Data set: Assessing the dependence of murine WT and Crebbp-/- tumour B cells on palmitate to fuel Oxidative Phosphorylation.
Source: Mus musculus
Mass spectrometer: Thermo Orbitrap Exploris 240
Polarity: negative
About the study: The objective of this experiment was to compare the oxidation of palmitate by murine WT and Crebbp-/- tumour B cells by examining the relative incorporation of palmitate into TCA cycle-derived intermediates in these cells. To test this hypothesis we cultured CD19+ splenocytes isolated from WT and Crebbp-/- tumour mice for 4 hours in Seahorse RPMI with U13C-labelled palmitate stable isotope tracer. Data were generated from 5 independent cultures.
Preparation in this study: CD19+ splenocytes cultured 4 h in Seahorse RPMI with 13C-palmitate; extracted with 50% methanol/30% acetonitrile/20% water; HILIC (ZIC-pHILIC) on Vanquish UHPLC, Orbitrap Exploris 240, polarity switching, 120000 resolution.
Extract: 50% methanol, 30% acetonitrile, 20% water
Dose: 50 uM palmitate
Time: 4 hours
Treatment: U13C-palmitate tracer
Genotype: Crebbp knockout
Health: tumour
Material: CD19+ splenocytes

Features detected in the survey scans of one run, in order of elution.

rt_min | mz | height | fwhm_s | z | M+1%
2.63 | 226.109 | 7.2e5 | 4 | - | -
2.63 | 448.364 | 6.4e5 | 4 | - | -
2.63 | 185.082 | 5.8e5 | 4 | - | -
2.63 | 183.091 | 5.1e5 | 5 | - | -
2.63 | 240.104 | 5.0e5 | 3 | 1 | 22
2.63 | 599.320 | 4.6e5 | 4 | - | -
2.63 | 199.061 | 4.4e5 | 4 | - | -
2.63 | 170.082 | 3.8e5 | 5 | - | -
2.63 | 182.074 | 3.8e5 | 10 | - | -
2.63 | 113.061 | 3.8e5 | 5 | - | -
2.63 | 181.062 | 3.8e5 | 6 | - | -
2.63 | 99.045 | 3.6e5 | 4 | - | -
2.63 | 395.174 | 3.6e5 | 4 | - | -
2.63 | 224.093 | 3.5e5 | 4 | - | -
2.63 | 173.046 | 3.3e5 | 4 | - | -
2.63 | 217.108 | 3.2e5 | 3 | - | -
2.63 | 201.077 | 3.2e5 | 5 | - | -
2.63 | 155.035 | 3.2e5 | 6 | - | -
2.63 | 185.046 | 3.0e5 | 4 | - | -
2.63 | 524.299 | 3.0e5 | 3 | - | -
2.63 | 134.047 | 2.8e5 | 5 | - | -
2.63 | 283.008 | 2.6e5 | 3 | - | -
2.63 | 173.118 | 2.5e5 | 5 | - | -
2.63 | 136.991 | 2.4e5 | 6 | - | -
2.63 | 181.070 | 2.3e5 | 5 | - | -
2.63 | 187.061 | 2.3e5 | 6 | - | -
2.63 | 169.087 | 2.2e5 | 5 | - | -
2.63 | 243.087 | 2.1e5 | 4 | - | -
2.63 | 344.150 | 2.0e5 | 5 | - | -
2.63 | 231.088 | 2.0e5 | 3 | - | -
2.63 | 226.929 | 2.0e5 | 3 | - | -
2.63 | 179.035 | 1.8e5 | 5 | - | -
2.63 | 159.066 | 1.6e5 | 4 | - | -
2.63 | 270.098 | 1.6e5 | 8 | - | -
2.63 | 177.056 | 1.5e5 | 6 | - | -
2.63 | 145.051 | 1.5e5 | 6 | - | -
2.63 | 127.040 | 1.5e5 | 4 | - | -
2.63 | 258.114 | 1.5e5 | 6 | - | -
2.63 | 210.012 | 1.5e5 | 6 | - | -
2.63 | 141.056 | 1.4e5 | 6 | - | -
2.63 | 187.098 | 1.3e5 | 10 | - | -
2.63 | 180.034 | 1.3e5 | 5 | - | -
2.63 | 198.077 | 1.2e5 | 4 | - | -
2.63 | 196.098 | 1.2e5 | 6 | - | -
2.63 | 169.051 | 1.1e5 | 5 | - | -
2.63 | 182.046 | 1.0e5 | 6 | - | -
2.63 | 160.015 | 9.7e4 | 5 | - | -
2.63 | 125.061 | 9.5e4 | 6 | - | -
2.63 | 229.108 | 9.5e4 | 4 | - | -
2.63 | 111.045 | 8.9e4 | 7 | - | -
2.63 | 168.030 | 8.3e4 | 21 | - | -
2.63 | 271.287 | 7.7e4 | 6 | - | -
2.64 | 605.258 | 2.5e5 | 5 | - | -
2.64 | 468.740 | 2.4e5 | 4 | 2 | 54
2.64 | 357.062 | 2.1e5 | 4 | - | -
2.64 | 156.067 | 1.6e5 | 6 | - | -
2.64 | 342.998 | 4.4e4 | 27 | - | -
2.66 | 454.317 | 1.1e5 | 9 | 1 | 27
2.66 | 245.057 | 7.4e4 | 5 | - | -
2.66 | 328.983 | 3.7e4 | 65 | - | -
2.67 | 372.126 | 1.9e5 | 6 | - | -
2.67 | 211.010 | 5.0e4 | 182 | - | -
2.67 | 269.016 | 5.0e4 | 6 | - | -
2.69 | 178.054 | 6.7e4 | 15 | - | -
2.69 | 166.058 | 6.3e4 | 31 | - | -
2.69 | 211.170 | 5.0e4 | 71 | - | -
2.69 | 301.072 | 4.0e4 | 68 | - | -
2.70 | 357.047 | 1.2e5 | 12 | - | -
2.70 | 340.107 | 5.3e4 | 7 | - | -
2.70 | 278.107 | 4.6e4 | 9 | - | -
2.70 | 394.108 | 3.9e4 | 6 | - | -
2.72 | 257.240 | 4.7e4 | 27 | - | -
2.72 | 108.021 | 3.8e4 | 12 | - | -
2.74 | 73.030 | 5.6e5 | 12 | - | -
2.75 | 165.021 | 1.1e5 | 7 | - | -
2.75 | 213.012 | 4.2e4 | 10 | - | -
2.77 | 133.051 | 5.0e4 | 32 | - | -
2.83 | 426.286 | 2.3e5 | 20 | 1 | 25
2.84 | 165.021 | 1.1e5 | 47 | - | -
2.86 | 179.035 | 7.4e4 | 12 | - | -
2.88 | 207.066 | 5.4e4 | 15 | - | -
2.88 | 654.238 | 4.8e4 | 67 | - | -
2.91 | 180.058 | 7.2e5 | 5 | - | -
2.94 | 634.251 | 4.2e4 | 53 | - | -
2.95 | 134.061 | 4.7e4 | 8 | - | -
2.97 | 74.025 | 1.7e5 | 40 | - | -
2.98 | 218.103 | 7.6e5 | 11 | 1 | 10
2.98 | 610.212 | 4.3e4 | 62 | - | -
2.98 | 262.145 | 3.8e4 | 66 | - | -
2.98 | 110.976 | 3.8e4 | 7 | - | -
3.00 | 159.066 | 3.2e5 | 5 | - | -
3.01 | 272.019 | 1.0e5 | 75 | - | -
3.01 | 122.968 | 3.8e4 | 76 | - | -
3.03 | 165.058 | 1.2e5 | 38 | - | -
3.03 | 207.087 | 8.3e4 | 8 | - | -
3.05 | 106.041 | 1.9e5 | 5 | - | -
3.05 | 378.146 | 1.3e5 | 211 | - | -
3.08 | 290.029 | 8.2e4 | 62 | - | -
3.09 | 395.090 | 5.6e4 | 63 | - | -
3.11 | 168.025 | 4.2e5 | 5 | - | -
